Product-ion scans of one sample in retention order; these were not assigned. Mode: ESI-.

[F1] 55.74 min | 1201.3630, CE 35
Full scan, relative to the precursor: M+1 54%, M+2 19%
       mz rel. int.
===================
 495.1381       756
 537.8044       200
 552.3007       183
 593.1281       266
 601.2535       169
 643.2905       476
 664.5326       273
 801.0306       271
 831.2345       486
 919.3954       834
 950.9977       169
 974.9502       768
1007.6644       235
1039.3114       348
1079.7433       384
1135.4790       162
1142.5216       190
1157.6772       358
1169.3685       300
1179.4158       174
1182.1632       999
1183.3961       179

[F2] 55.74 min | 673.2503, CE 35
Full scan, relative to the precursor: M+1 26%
       mz rel. int.
===================
 510.4531        41
 597.3282       999
 629.4379       840
 641.3077       783
 655.3478        38

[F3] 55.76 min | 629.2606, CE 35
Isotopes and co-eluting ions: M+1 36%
       mz rel. int.
===================
 237.0919        38
 269.2424        33
 283.2312        31
 492.3639        35
 541.1320        78
 567.2875        41
 569.4185        53
 585.3350       999
 597.3521        62
 601.4442        58
 607.9930        30
 611.4012       166

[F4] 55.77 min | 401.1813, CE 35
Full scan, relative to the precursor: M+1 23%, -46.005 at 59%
       mz rel. int.
===================
 192.9238       136
 221.1833       107
 257.7373        60
 269.0468       223
 273.2392       109
 281.2895       220
 282.1219       225
 290.1223        85
 297.0568        51
 299.2878        57
 313.3519        62
 326.8206        84
 339.3741        65
 343.2784       236
 355.2371       540
 357.3913       999
 365.2603       104
 369.1544       111
 382.0857       193
 383.2210       550
 385.8119       135
 392.3832        81

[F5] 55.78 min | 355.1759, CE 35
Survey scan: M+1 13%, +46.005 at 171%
       mz rel. int.
===================
 193.1866       264
 197.1293        52
 211.1299        50
 221.1423        52
 243.0585        56
 281.0853        73
 283.1161        52
 295.3393       110
 309.2897        43
 311.2293       314
 319.3921        41
 323.2137        42
 327.2288        43
 337.2229       999
 340.2941        76

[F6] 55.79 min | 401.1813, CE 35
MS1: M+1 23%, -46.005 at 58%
       mz rel. int.
===================
 135.0907       119
 148.8790        97
 174.9850        85
 227.2515       285
 239.2118       165
 253.0091       113
 267.2460       134
 268.1638       171
 282.2230       125
 285.1346       244
 299.2907       223
 313.3022       249
 325.3836       230
 326.0253       121
 327.2586       160
 339.2212       292
 358.1534       203
 369.2296       255
 371.2866       502
 372.2358       321
 373.2479       456
 383.2915       999

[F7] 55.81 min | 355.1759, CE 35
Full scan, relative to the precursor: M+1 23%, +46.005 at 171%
       mz rel. int.
===================
 131.0975       297
 141.0962       141
 183.0352       133
 192.8708       138
 197.0533       205
 205.2053       102
 234.9668       365
 283.0567       225
 297.3167       284
 309.2646        78
 311.1221       370
 312.2846       182
 313.3475        52
 319.0010       169
 328.1210       332
 337.1763       531
 339.1064       502
 340.2426       999

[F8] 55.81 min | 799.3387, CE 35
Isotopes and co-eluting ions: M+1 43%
       mz rel. int.
===================
 299.2826       452
 355.0416       458
 457.1210       238
 472.3990       186
 490.1667       191
 545.3118       746
 563.3748       845
 568.4227       280
 616.3381       253
 622.3093       447
 623.5296       327
 630.8735       286
 657.6618       332
 665.4290       251
 682.8500       310
 727.3636       256
 752.6384       179
 754.9565       999
 755.5760       958
 766.4205       202
 776.3974       362
 780.5280       675

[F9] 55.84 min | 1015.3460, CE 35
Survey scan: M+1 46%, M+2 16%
       mz rel. int.
===================
 325.3500       890
 349.2252       347
 399.4661       436
 475.0586       337
 495.1125       344
 520.2328       283
 563.4448       374
 605.2212       362
 639.2339       999
 640.4602       781
 641.4677       987
 657.3963       272
 712.2705       280
 768.1611       436
 871.1311       353
 891.3461       420
 921.2552       283
 967.1877       302
 973.3762       583
 983.2180       389
 996.9248       460
 997.5510       892

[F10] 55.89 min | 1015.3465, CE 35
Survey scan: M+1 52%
       mz rel. int.
===================
 397.2254       153
 519.0338       236
 563.4143       223
 605.4437       293
 614.0167        77
 671.2139       256
 679.5891       412
 720.9827       173
 807.2975       135
 815.2178        90
 821.3857       269
 827.4164        89
 835.2725       104
 837.6588        99
 856.7286       618
 923.1462        96
 943.2455       148
 970.4077       298
 971.6567       999
 992.6458       343
 996.6298       217
 997.5457       671

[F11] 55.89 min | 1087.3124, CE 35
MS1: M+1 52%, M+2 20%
       mz rel. int.
===================
 455.6898       458
 519.3297       999
 549.5721       509
 731.4277       737
 905.3357       418
 911.5261       987
 922.9822       638
 925.5739       671
1068.4647       309

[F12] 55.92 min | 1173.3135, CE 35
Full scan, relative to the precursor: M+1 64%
       mz rel. int.
===================
 444.2924       119
 503.1911       467
 761.4703       304
 843.3644       160
 851.3528       351
 863.7262       999
1129.0674       452
1136.7926       637

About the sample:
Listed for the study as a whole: Petroselinum crispum, blank sample
Mass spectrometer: LTQ-FT (Thermo Fisher Scientific)
Sample: treatment: cultivation shelf grown, 34S labeled; tissue: shoot; cultivar: Paramount; organism: Petroselinum crispum
Dataset: LC-MS analysis of parsley
Repository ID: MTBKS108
